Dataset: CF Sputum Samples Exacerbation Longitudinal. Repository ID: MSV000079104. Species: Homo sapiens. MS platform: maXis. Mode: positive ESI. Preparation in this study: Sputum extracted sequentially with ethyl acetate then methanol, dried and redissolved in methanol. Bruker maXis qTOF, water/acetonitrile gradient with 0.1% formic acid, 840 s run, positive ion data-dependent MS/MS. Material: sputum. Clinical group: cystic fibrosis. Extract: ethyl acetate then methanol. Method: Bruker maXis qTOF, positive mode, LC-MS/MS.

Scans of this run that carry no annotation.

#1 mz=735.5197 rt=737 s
733.5516|215
692.8854|208
679.4873|218
669.5554|473
668.5398|591
667.5290|892
623.4905|200
565.9884|183
510.5704|193
430.9296|330
404.9073|193
398.2351|208
362.9319|490
354.9094|197
294.9412|215
270.9798|183
243.9444|326
226.9534|999
216.9231|183
207.1373|183
164.0111|208
158.9647|208

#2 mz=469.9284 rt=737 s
468.4240|184
468.2173|87
467.5371|97
467.3005|191
344.1971|216
309.9088|130
290.1484|105
265.9659|375
226.9490|242
221.9733|126
202.1636|69
200.9555|173
199.8499|65
198.9562|162
197.9693|151
197.0770|184
158.9667|375
135.0043|151
129.9891|999
90.9789|115

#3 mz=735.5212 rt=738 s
733.6379|122
733.5427|109
669.5334|164
668.5297|299
667.5362|999
634.8672|137
600.3529|107
538.6152|122
498.9281|111
492.5624|132
464.8986|109
444.3028|149
437.2082|137
430.9141|186
424.8706|141
385.2602|115
362.9244|230
339.9714|115
329.2457|179
294.9357|154
226.9547|363
158.9644|207

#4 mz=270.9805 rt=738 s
247.0784|432
242.1015|415
223.8632|406
154.0189|237
135.0013|999

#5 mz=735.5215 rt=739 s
733.5247|151
695.4495|169
668.5308|239
667.5386|527
642.8655|189
601.2651|154
430.9166|207
415.2121|195
397.1675|160
396.9335|157
362.9248|224
341.3048|178
336.9289|277
325.2686|151
270.3152|163
265.9613|344
226.9520|999
200.9555|344
184.0773|443
172.0388|175
158.9650|344
135.0089|198

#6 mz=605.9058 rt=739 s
603.5218|134
521.5838|149
436.9336|139
362.1673|129
298.9143|144
282.3201|299
268.9785|149
267.9969|124
265.9675|773
254.2910|134
251.1335|142
245.0554|124
229.9669|155
226.9534|494
200.9537|999
198.9590|157
197.9734|178
197.0854|131
172.9798|136
158.9634|152
151.0791|144
129.9922|252

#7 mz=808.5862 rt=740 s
808.5966|371
749.5116|448
738.5677|258
627.9062|194
625.5346|286
623.5070|208
560.8251|194
525.3358|304
498.9097|265
469.9425|388
430.9234|335
401.9393|332
294.9446|516
270.9852|325
266.9690|194
265.9639|448
227.9629|219
226.9554|904
200.9554|307
150.1277|999
146.9799|208
135.1038|230

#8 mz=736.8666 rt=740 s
670.2226|217
669.5379|380
668.5297|699
667.5326|495
585.2976|265
566.8931|217
498.9145|212
465.2119|217
454.5000|221
430.9222|225
396.8899|230
382.2953|243
381.3210|239
375.9382|256
362.9272|331
294.9480|212
230.2446|225
226.9550|999
202.1862|208
184.0860|221
158.9632|380
130.9924|221

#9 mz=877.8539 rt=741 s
808.5856|355
717.7526|229
668.7859|245
641.1107|217
607.4641|217
566.8884|324
540.8887|225
472.9021|288
469.9297|320
430.9230|580
406.9603|221
404.9191|257
401.9428|265
366.9056|253
362.9294|391
336.9270|422
265.9872|320
265.9645|438
227.9582|241
226.9510|999
217.1109|229
200.9684|217

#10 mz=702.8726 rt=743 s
633.5475|72
566.9141|30
498.9106|54
430.9192|128
363.9384|28
362.9298|202
362.8721|30
339.2947|63
311.2522|29
295.9332|26
273.1760|27
266.9651|32
227.9568|47
226.9947|35
226.9538|999
208.9573|29
200.9564|26
197.9833|25
184.0732|53
158.9663|110
150.1253|26
90.9770|31

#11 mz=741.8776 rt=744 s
671.6252|236
670.6191|368
563.1275|135
539.0171|138
511.9294|170
447.9052|159
430.9238|236
404.9225|212
401.9384|132
361.2721|159
353.0970|151
345.1615|170
336.9291|999
294.9320|159
266.9781|276
265.9619|456
226.9538|445
218.9239|143
184.0779|146
164.0121|162
158.9699|519
107.0872|159

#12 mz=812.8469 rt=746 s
810.5800|102
809.5853|116
702.8732|75
692.3250|75
673.9046|64
612.9357|71
608.8916|103
606.9246|81
605.9346|67
566.8931|84
540.8973|129
472.8989|189
436.9087|71
430.9238|80
404.9205|84
404.9099|102
363.9534|80
336.9310|76
226.9554|129
151.1324|161
150.1280|999
145.9664|80

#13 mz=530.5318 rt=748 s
530.5298|999
528.3050|126
527.4362|151
527.2534|159
430.9017|170
429.8365|112
417.2788|58
401.0241|126
361.2437|195
327.1557|87
294.9446|137
290.0399|177
276.9388|101
249.1631|159
226.9573|137
212.0991|213
206.1218|188
200.9511|180
158.9725|213
123.9399|224

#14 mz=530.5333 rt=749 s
530.5355|999
528.5474|134
527.3859|227
485.1629|106
484.4005|144
473.3733|127
467.3091|172
385.2914|172
346.2198|155
329.2360|155
313.2004|134
293.9064|130
260.1191|185
251.1367|113
226.9559|233
217.9297|141
216.9173|86
192.9195|223
177.0211|148
158.9649|323
135.0043|206
120.9712|240

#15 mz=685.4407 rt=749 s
685.4393|999
683.3837|125
637.4122|125
627.4724|125
624.8330|125
619.5543|165
617.5304|160
482.9474|134
412.8390|122
362.9214|128
309.2751|136
294.9446|157
270.9798|116
238.9871|192
226.9529|128
204.1407|180
200.9599|136
197.9721|122
176.1431|136
158.9651|282
150.1241|195
129.9886|197

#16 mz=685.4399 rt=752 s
685.4362|999
683.5815|232
683.4150|162
682.7284|195
620.4182|207
618.5145|224
617.5159|460
602.3490|187
481.1733|145
447.3157|182
420.8885|162
415.1958|166
362.9365|145
326.8993|199
319.1597|220
295.1497|174
293.1359|137
226.9535|423
200.9486|245
180.1621|211
173.0584|191
90.9732|257

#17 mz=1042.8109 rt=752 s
907.5127|375
836.6253|375
770.8743|585
702.8752|999
701.1925|375
667.9164|390
634.8767|921
585.8948|507
570.8900|382
568.9088|359
566.8904|843
540.9039|375
533.5051|367
530.5368|554
498.9112|554
430.9128|944
391.2404|492
381.1928|539
362.9252|593
311.9302|367
265.9632|406
226.9582|515

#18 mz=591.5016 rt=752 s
591.4987|999
590.0015|214
589.4471|219
589.3847|272
530.5488|219
525.2902|219
517.3472|210
503.3247|263
452.2286|227
433.2597|227
366.9107|259
340.8931|232
325.1322|294
319.9460|250
313.2744|236
227.2437|330
226.9542|392
223.0926|223
216.9202|254
184.0752|227
158.9708|205
111.0801|223

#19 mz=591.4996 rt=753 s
591.4951|999
589.3998|442
559.4639|225
550.0094|201
547.3941|178
530.5213|197
511.5737|221
449.2962|150
411.9781|134
393.1086|186
388.0073|190
366.9056|253
361.2626|154
324.0457|174
319.2308|205
280.3006|190
265.9678|154
263.1321|225
226.9588|174
219.9498|162
199.0151|182
135.0020|426

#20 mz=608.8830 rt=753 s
605.4203|94
538.6033|96
522.5797|99
471.2798|118
448.9461|136
408.9018|113
345.1467|94
336.9456|216
283.3208|108
283.2706|134
270.9827|129
266.9629|134
265.9641|132
226.9553|179
223.1045|160
218.1060|106
208.1038|115
200.9538|999
135.0020|115
132.9885|143
129.9872|146
99.0908|129

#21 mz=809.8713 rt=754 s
807.5267|152
806.5831|195
761.3378|118
750.5284|147
670.6075|485
472.9114|120
469.9587|120
430.9151|118
420.1947|118
401.9376|199
362.9339|161
336.9270|224
333.9545|136
305.2180|136
265.9582|118
226.9521|485
200.9548|143
189.0087|116
184.0765|129
152.1794|134
151.1304|168
150.1280|999

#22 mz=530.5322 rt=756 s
530.5276|999
513.3669|77
488.4923|86
482.3789|83
434.2462|93
393.3059|123
329.2427|76
328.8245|65
312.8800|84
276.9420|88
237.1109|97
233.1133|95
227.9552|102
226.9506|158
216.9231|67
211.0974|106
200.9541|104
190.9756|113
158.9632|86
151.1378|86
135.0136|83
120.9887|84

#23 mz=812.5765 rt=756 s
750.4982|176
566.8818|133
540.8895|316
474.9464|190
472.9096|179
430.9162|199
404.9236|486
362.9327|199
338.9570|154
336.9319|206
312.9609|133
294.9534|160
270.9765|140
265.9677|282
226.9527|321
220.1388|124
184.0688|160
151.1337|209
150.1289|999
146.9840|131
135.1038|144
46.9268|128

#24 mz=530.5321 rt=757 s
530.5338|999
527.3585|168
490.2833|177
484.3874|164
408.9018|168
395.2066|164
330.2624|136
326.8606|164
309.9019|145
298.9227|256
276.9884|142
268.2642|164
243.9475|136
226.9535|490
209.1127|133
200.9488|212
197.0854|152
190.9283|228
158.9908|139
158.9626|281
123.1193|193
120.9887|171

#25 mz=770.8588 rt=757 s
767.8165|56
685.4351|60
633.1134|60
628.5555|70
627.5272|77
605.5281|58
469.9414|67
431.9322|55
430.9198|390
422.0162|65
364.9360|65
363.9368|86
362.9312|456
294.9375|140
267.1342|61
253.0896|52
227.9593|106
226.9537|999
218.9180|52
211.0945|56
158.9670|129
150.1290|142

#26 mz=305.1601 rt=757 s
305.1582|999
262.1388|437
247.8047|54
213.2455|535
212.2413|633
150.1314|419
129.9876|339
91.0548|999

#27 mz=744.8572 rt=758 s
741.5617|286
673.8754|354
610.9205|309
608.8833|528
605.5639|320
604.8377|298
540.8911|999
506.5580|331
472.9062|943
469.9261|674
430.9177|337
407.9445|359
404.9200|674
362.9316|404
338.9822|393
337.9306|382
336.9286|511
270.9817|421
265.9641|331
243.9320|286
226.9536|876
184.0707|595

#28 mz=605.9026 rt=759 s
603.4348|211
603.3774|281
602.6128|239
474.8900|225
449.0094|230
447.2694|314
393.0533|220
362.9252|206
347.1462|267
336.9369|211
334.9737|202
288.9022|249
271.1109|206
268.9476|267
265.9660|999
228.9539|249
226.9517|708
200.9536|976
135.0043|324
132.9931|239
129.9888|267
90.9770|319

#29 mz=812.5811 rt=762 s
809.5792|148
671.5216|172
625.5396|143
475.9488|155
472.9130|314
430.9192|143
404.9178|273
401.9395|215
362.9268|419
336.9288|293
294.9446|165
270.9806|184
266.9456|162
265.9651|140
243.9506|177
226.9536|629
207.9889|143
185.0865|150
158.9660|271
151.1333|138
150.1292|999
146.9829|150

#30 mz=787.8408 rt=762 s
784.6413|248
717.4487|166
702.8799|212
633.8898|164
607.4248|166
605.9346|170
586.3815|215
580.9196|176
398.9146|176
378.9026|160
362.9327|185
317.2249|194
294.9424|197
270.9700|164
265.9710|185
243.9426|182
242.9352|251
226.9533|896
200.9526|173
184.0753|999
174.9433|188
164.0188|160
